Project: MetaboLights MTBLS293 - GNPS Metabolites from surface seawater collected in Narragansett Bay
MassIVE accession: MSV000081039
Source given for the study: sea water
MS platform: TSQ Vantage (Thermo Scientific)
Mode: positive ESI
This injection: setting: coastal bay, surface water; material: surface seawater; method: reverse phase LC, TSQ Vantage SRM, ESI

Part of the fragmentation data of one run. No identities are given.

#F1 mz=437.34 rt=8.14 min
m_z = [148.9337,261.2245,281.1605,332.2089,341.2254,342.7722,358.1319,363.7617,373.3118,375.9104,391.1458,392.0726,399.3266,402.0108,418.6958,419.2804,428.1747,430.7614]
i = [4,4,8,6,4,5,4,6,5,4,43,100,4,7,6,12,21,9]

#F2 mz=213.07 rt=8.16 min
m_z = [87.9170,97.0533,109.0265,115.9644,121.0325,122.9282,126.9054,138.9799,154.0589,163.1642,172.0580,177.1098,185.1402,186.2068,192.2061,195.0742,195.9231,206.9137]
i = [16,4,6,3,5,17,100,29,6,8,5,12,7,4,6,67,7,4]

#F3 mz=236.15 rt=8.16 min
m_z = [87.9702,133.8919,144.1012,164.0689,166.0246,171.8284,173.0764,177.1552,179.1140,180.1606,186.8588,191.1312,192.9406,193.9875,194.9436,211.1543,218.0879,219.0226]
i = [50,27,17,56,25,40,18,28,25,75,33,52,100,17,93,32,44,77]

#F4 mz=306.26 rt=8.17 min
m_z = [144.8234,216.9113,243.1343,252.8422,271.0083,287.9850,288.9916,289.7205]
i = [10,8,3,5,8,9,100,7]

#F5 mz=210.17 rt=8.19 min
m_z = [130.8240,148.9675,154.0258,167.1880,168.0493,168.9273,174.0083,178.1139,179.1252,182.0730,186.0219,186.8649,189.8323,192.1556,193.1019,194.0842]
i = [4,2,14,6,7,34,4,4,3,6,3,3,2,36,100,12]

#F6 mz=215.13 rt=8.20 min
m_z = [83.0460,95.0509,108.9798,123.0762,137.0698,140.8603,143.0551,158.9687,169.0338,170.0429,170.9083,172.0294,173.8451,182.8077,197.0712,198.1308,206.0686,206.7658]
i = [6,24,10,9,7,16,7,8,14,16,8,6,40,8,100,6,9,6]

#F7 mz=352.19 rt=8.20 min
m_z = [130.1031,159.1078,166.0193,186.9404,220.9980,262.7957,267.8596,278.8658,284.3060,303.3158,309.9086,311.0630,317.1448,325.6769,333.7977,334.8042,340.8785,342.6814]
i = [3,62,30,100,14,4,7,3,3,3,3,4,7,4,18,7,5,5]

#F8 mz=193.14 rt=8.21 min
m_z = [116.9476,151.8638,175.0203]
i = [28,100,17]

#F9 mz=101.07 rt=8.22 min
m_z = [58.9061,59.8244,73.1203,82.8503,84.0793]
i = [52,100,13,12,8]

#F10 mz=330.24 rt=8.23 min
m_z = [171.1548,185.1842,199.0599,212.9844,289.0540,312.2085,321.2238,324.3111]
i = [14,4,100,31,3,6,2,2]

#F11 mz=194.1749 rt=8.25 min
m_z = [88.9493,94.9550,106.9984,112.8662,133.0167,135.0068,135.9520,138.0629,138.9446,148.9235,150.1760,150.9423,153.0099,163.0678,167.0996,171.8012,177.1651,178.1023]
i = [80,4,16,8,68,5,7,80,37,30,7,11,16,43,38,7,100,9]

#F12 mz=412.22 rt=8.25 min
m_z = [231.1522,247.0303,270.2732,289.2130,301.2598,329.9124,331.3884,349.2184,351.6503,362.7766,370.3263,377.0654,388.9776,393.9666,395.1518,400.1293,402.6755,403.3840]
i = [16,52,22,16,13,17,17,14,21,26,31,36,37,100,62,23,30,47]

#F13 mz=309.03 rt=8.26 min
m_z = [220.0826,223.0001,227.8302,241.0220,249.1352,250.7999,262.9951,267.8284,269.0675,272.1301,273.0368,286.7573,290.1792,291.0369,293.6992,299.9648,301.2922,303.2454]
i = [9,14,7,8,6,6,72,62,8,15,13,18,42,100,27,19,9,6]

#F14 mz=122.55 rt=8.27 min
m_z = [79.0572,80.9165,94.9330,101.9684,103.9473]
i = [30,92,100,53,32]

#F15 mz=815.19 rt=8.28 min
m_z = [433.3827,539.9824,579.7958,630.3408,634.4190,643.5343,650.4038,668.8275,695.1580,700.4973,721.9848,734.5860,756.1544,778.3504,782.5935,792.8620,796.5090,806.1685]
i = [88,100,62,36,73,61,44,56,48,45,46,41,92,44,46,64,59,66]

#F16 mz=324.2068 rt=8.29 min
m_z = [213.1720,238.9091,268.1649,269.1521,271.0796,289.1825,297.3305,303.2802,307.0260,315.9644,318.9010]
i = [6,2,15,100,6,8,2,2,16,4,3]

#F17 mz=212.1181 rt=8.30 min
m_z = [93.9132,118.9780,191.1319,194.1293,195.0136]
i = [88,90,2,4,100]

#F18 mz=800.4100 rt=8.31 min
m_z = [261.9959,359.2359,442.2742,505.7685,540.1901,577.3252,600.2572,629.7366,663.3646,691.5679,700.9110,701.4742,764.0494,765.3788,767.9865,782.2319,788.5509,791.4075]
i = [11,100,14,26,12,16,40,12,11,24,11,16,30,14,37,42,16,16]

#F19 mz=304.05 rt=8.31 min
m_z = [184.9987,209.0841,214.2640,215.1518,233.2224,242.8606,248.1293,251.1425,255.7602,262.8274,266.0604,268.0284,269.0049,277.0946,280.8505,286.2115,286.9686,291.9911]
i = [9,13,10,11,20,15,10,17,10,100,14,33,32,12,19,92,44,16]

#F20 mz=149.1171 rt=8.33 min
m_z = [59.0327,72.9521,116.8793,120.9544,128.0165,130.8885,136.8994,137.9640]
i = [5,100,24,5,3,59,3,5]

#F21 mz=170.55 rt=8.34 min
m_z = [71.8796,88.8795,110.9501,128.0795,129.0455,152.0095,153.0746,161.0997]
i = [14,100,3,3,3,15,7,2]

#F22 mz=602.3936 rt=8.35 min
m_z = [212.1436,359.3454,367.4164,421.0676,423.1490,454.8891,457.1394,483.4828,491.8769,493.4949,522.3650,526.0884,558.8389,579.1282,584.2250,587.4220,590.0676,593.5212]
i = [38,29,23,33,24,63,59,24,25,29,32,29,45,32,27,34,54,100]

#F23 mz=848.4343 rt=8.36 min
m_z = [267.0925,500.8793,501.4287,594.0496,612.0258,612.6765,630.2019,654.3113,708.3596,725.3172,726.4582,730.7416,742.6413,743.2582,784.5157,800.0917,829.7879,830.3926]
i = [10,7,6,17,9,11,16,7,9,56,19,7,8,100,9,6,11,20]

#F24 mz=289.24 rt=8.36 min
m_z = [98.9474,121.9349,169.1084,196.9208,200.0339,217.0980,221.1182,229.0288,231.2387,232.9789,238.9141,244.0365,247.0496,247.8360,253.1823,265.7585,270.9972,272.1534]
i = [9,17,6,12,8,16,25,16,21,10,6,10,25,46,11,27,100,41]

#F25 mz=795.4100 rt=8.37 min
m_z = [525.1458,543.2709,607.1631,649.3721,653.2285,656.4727,663.3190,682.0291,706.4212,714.2336,715.5538,719.9651,720.4937,731.6357,741.8054,746.0123,777.1356,784.8282]
i = [10,57,40,18,16,12,11,12,20,13,12,37,100,25,56,64,52,19]

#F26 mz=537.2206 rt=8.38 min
m_z = [212.0759,219.1492,282.1255,311.0584,354.1481,371.2788,372.1868,448.2646,450.9162,476.3923,477.8467,490.7546,512.9455,514.9852,518.4999,519.3376,525.9288,528.1292]
i = [43,18,17,24,29,46,18,36,22,14,29,16,48,29,24,20,31,100]

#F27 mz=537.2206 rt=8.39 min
m_z = [295.0515,311.1609,354.2952,419.1951,445.1137,452.3058,457.8806,471.4733,481.1358,487.3038,500.4203,501.3374,505.8352,519.8174,520.3310,521.2905,528.5840,529.8613]
i = [23,21,28,22,22,24,49,39,30,35,28,24,38,27,21,52,100,36]

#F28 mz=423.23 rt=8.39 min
m_z = [200.9311,212.0550,240.1781,253.0933,258.1324,286.0934,309.3073,318.1607,340.7098,344.4004,351.1309,356.1202,376.9927,387.2004,388.0837,400.9600,405.1354,416.9265]
i = [4,100,7,8,6,4,4,5,4,4,3,6,6,8,7,11,47,12]

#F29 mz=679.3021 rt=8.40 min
m_z = [342.2548,394.2323,398.1924,414.9998,422.1868,439.2471,451.2081,461.2784,467.8688,478.4260,479.1935,496.1917,497.1896,508.2040,514.1523,638.6356,661.3246,662.9199]
i = [4,5,3,3,4,6,4,5,4,2,34,96,37,3,100,3,26,4]

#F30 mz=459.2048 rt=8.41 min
m_z = [212.0464,229.1151,242.0747,247.0371,260.0816,276.9866,278.0685,347.3029,386.1770,394.1012,413.6924,422.0689,422.7315,440.2922,441.1195,449.2028,450.4396,452.7052]
i = [100,7,3,3,5,24,10,3,3,4,5,27,98,9,8,16,4,4]
